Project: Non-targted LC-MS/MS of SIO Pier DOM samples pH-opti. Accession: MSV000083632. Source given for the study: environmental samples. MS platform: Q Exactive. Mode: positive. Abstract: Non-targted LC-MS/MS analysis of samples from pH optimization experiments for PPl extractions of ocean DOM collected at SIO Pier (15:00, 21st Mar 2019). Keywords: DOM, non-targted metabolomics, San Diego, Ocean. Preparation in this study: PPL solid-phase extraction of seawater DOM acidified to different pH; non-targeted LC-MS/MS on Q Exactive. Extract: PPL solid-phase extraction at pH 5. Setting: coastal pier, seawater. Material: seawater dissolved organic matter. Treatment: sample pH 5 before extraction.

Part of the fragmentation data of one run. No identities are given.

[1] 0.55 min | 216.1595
92.9500 92
133.9272 344
147.0500 147
151.9382 999
169.9500 128
171.1499 103
174.9539 151
175.0453 430
181.1229 88
192.9796 218

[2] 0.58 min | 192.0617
82.0137 78
86.9925 41
100.0241 117
105.0031 32
110.0084 315
128.0189 999
146.0294 72
151.0348 54

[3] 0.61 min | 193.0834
100.0243 47
101.0251 90
110.0086 38
111.0094 91
128.0192 363
129.0203 999
146.0297 64
147.0308 176
152.0363 82
193.0834 198

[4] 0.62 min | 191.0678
80.9480 883
105.9629 462
121.9847 58
130.0166 251
145.9881 73
149.9525 129
150.0140 67
167.9631 118
167.9775 77
191.0676 999

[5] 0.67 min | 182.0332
80.9480 579
82.9450 595
99.9798 105
117.9904 999
136.0010 875
140.9035 38
141.0063 153
159.0170 150

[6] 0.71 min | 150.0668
87.0441 701
88.0474 999
150.0665 500

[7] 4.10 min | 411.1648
283.1327 660
301.1438 616
329.1022 652
329.1389 919
347.1126 911
347.1501 999
357.1343 783
375.1448 853
393.1189 854
393.1634 728

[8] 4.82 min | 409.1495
299.1281 708
327.1226 740
327.1595 614
345.1338 999
363.1445 633
373.1281 854
373.1664 570
391.1338 940
391.1786 542
409.1442 749

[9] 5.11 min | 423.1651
313.1433 665
341.1384 841
341.1752 521
345.1341 471
359.1489 999
369.1724 483
377.1590 588
387.1406 902
405.1509 986
423.1610 832

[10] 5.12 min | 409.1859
299.1279 728
327.1220 667
327.1595 816
345.1330 999
345.1704 639
363.1440 680
373.1267 654
373.1648 891
391.1299 802
391.1828 828

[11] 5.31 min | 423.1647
313.1435 736
341.1384 751
341.1753 568
359.1487 889
377.1595 561
387.1382 858
387.1882 634
405.1483 905
405.1951 546
423.1587 999

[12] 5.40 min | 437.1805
295.1323 451
309.1486 574
327.1594 566
355.1542 959
359.1507 450
373.1653 999
383.1475 610
401.1574 955
419.1746 858
437.1835 639

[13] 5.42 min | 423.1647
267.1377 434
271.1329 429
313.1432 620
341.1381 776
341.1755 502
359.1475 999
377.1595 565
387.1389 715
387.1873 607
405.1498 987

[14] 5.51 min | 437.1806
309.1487 432
313.1435 469
327.1597 563
337.1436 467
355.1542 721
359.1499 473
373.1649 710
401.1576 849
419.1717 999
437.1835 695

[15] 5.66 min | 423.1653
313.1436 666
341.1376 585
341.1753 669
359.1484 999
359.1862 609
377.1596 594
387.1351 614
387.1859 720
405.1484 983
405.1948 506

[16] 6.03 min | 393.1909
255.1382 549
283.1328 571
311.1639 640
329.1378 749
329.1745 796
347.1486 660
357.1697 787
375.1434 978
375.1815 813
393.1945 999

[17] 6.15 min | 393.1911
143.1178 792
255.1376 507
311.1641 614
329.1379 740
329.1751 863
347.1488 569
357.1697 856
375.1429 826
375.1811 917
393.1923 999

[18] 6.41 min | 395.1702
285.1488 586
303.1588 526
313.1430 715
317.1382 493
331.1538 936
349.1641 455
359.1481 833
359.1862 501
377.1559 999
395.1649 653

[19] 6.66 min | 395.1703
285.1481 565
303.1588 514
313.1431 603
313.1799 570
331.1536 844
331.1908 523
349.1642 516
359.1477 623
359.1858 611
377.1565 999

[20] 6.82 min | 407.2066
109.0645 497
159.1165 458
297.1483 456
325.1796 583
343.1537 655
343.1909 651
371.1855 725
389.1503 543
389.2011 858
407.2106 999

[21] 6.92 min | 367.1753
257.1529 597
285.1484 670
289.1436 568
303.1587 999
321.1686 512
331.1538 682
331.1907 900
349.1639 897
349.2040 537
367.1724 666

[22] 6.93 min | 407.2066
133.1008 520
159.1157 768
325.1798 640
343.1534 697
343.1905 760
361.1620 571
371.1865 672
389.1520 692
389.1973 765
407.2123 999

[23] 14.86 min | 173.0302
99.0032 84
109.1012 127
122.0192 537
132.0035 207
149.9403 60
150.0142 999
173.0301 49

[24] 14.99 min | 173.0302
99.0033 96
109.1012 149
122.0192 555
132.0036 193
149.9404 54
150.0142 999
173.0301 58
